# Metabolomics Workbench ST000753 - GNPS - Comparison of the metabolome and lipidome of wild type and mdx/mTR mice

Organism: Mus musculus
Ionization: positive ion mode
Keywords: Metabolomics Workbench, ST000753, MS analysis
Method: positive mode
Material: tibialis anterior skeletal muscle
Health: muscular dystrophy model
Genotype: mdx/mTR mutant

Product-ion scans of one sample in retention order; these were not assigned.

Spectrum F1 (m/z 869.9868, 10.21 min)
|Product m/z|Relative intensity|
|-----|-----|
|88.1150|9|
|184.0752|10|
|523.4724|14|
|551.4946|9|
|573.5150|24|
|782.5646|100|
|782.5918|8|
|782.6274|23|
|851.8359|38|
|852.7225|26|

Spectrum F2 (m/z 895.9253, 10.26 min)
|Product m/z|Relative intensity|
|-----|-----|
|88.1122|46|
|551.4837|38|
|551.5056|100|
|593.8373|47|
|595.8606|41|
|623.5016|80|
|808.5897|56|
|830.6741|33|
|860.7233|73|
|879.7277|29|

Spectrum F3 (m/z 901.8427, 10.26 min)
|Product m/z|Relative intensity|
|-----|-----|
|597.8635|20|
|600.5092|14|
|601.5143|60|
|602.5205|100|
|603.5278|46|
|604.5333|60|
|605.5377|8|
|606.5466|7|
|613.8892|11|
|884.7694|52|

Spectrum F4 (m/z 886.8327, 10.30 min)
|Product m/z|Relative intensity|
|-----|-----|
|573.4872|11|
|587.5039|86|
|589.5192|100|
|591.5344|7|
|599.5039|32|
|601.5192|84|
|603.5342|8|
|613.5176|7|
|615.5355|13|
|869.7603|40|

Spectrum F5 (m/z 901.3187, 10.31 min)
|Product m/z|Relative intensity|
|-----|-----|
|579.5253|9|
|596.8555|12|
|601.5200|100|
|602.5244|67|
|603.5348|48|
|604.5389|31|
|627.5262|7|
|883.7710|10|
|884.7790|15|
|901.3184|40|

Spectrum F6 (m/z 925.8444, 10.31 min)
|Product m/z|Relative intensity|
|-----|-----|
|577.5215|43|
|578.5237|64|
|602.5236|20|
|603.5364|23|
|604.5409|44|
|625.5209|42|
|626.5248|83|
|651.5372|32|
|652.5405|72|
|908.7809|100|

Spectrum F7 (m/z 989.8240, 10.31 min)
|Product m/z|Relative intensity|
|-----|-----|
|59.0638|3|
|549.4912|3|
|578.5392|4|
|652.5479|5|
|904.7485|6|
|907.7900|4|
|929.7148|94|
|930.7184|6|
|931.7444|4|
|989.8287|100|

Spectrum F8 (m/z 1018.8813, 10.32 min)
|Product m/z|Relative intensity|
|-----|-----|
|88.1133|9|
|575.4953|4|
|576.5189|7|
|853.7432|3|
|854.7346|5|
|958.7089|7|
|958.7589|4|
|1001.6973|36|
|1001.7358|13|
|1018.8726|100|

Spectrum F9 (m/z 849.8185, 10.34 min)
|Product m/z|Relative intensity|
|-----|-----|
|549.4877|49|
|550.4902|64|
|551.5023|43|
|552.5056|57|
|575.5023|72|
|576.5062|100|
|577.5179|46|
|578.5208|64|
|604.5391|22|
|832.7476|15|

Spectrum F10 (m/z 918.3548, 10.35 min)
|Product m/z|Relative intensity|
|-----|-----|
|611.9158|4|
|612.8870|30|
|613.8925|100|
|614.9003|30|
|615.8981|3|
|915.4249|3|
|918.3527|84|

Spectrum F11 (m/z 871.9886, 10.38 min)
|Product m/z|Relative intensity|
|-----|-----|
|573.4915|45|
|574.4953|100|
|575.4879|28|
|575.5155|25|
|598.4973|77|
|600.5145|23|
|601.5115|46|
|687.7125|25|
|853.8212|27|
|854.7576|27|

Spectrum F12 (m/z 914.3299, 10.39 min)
|Product m/z|Relative intensity|
|-----|-----|
|608.8610|8|
|609.8672|55|
|610.8741|60|
|611.8799|50|
|612.8861|32|
|613.8928|15|
|614.8922|2|
|911.4105|2|
|914.3279|100|
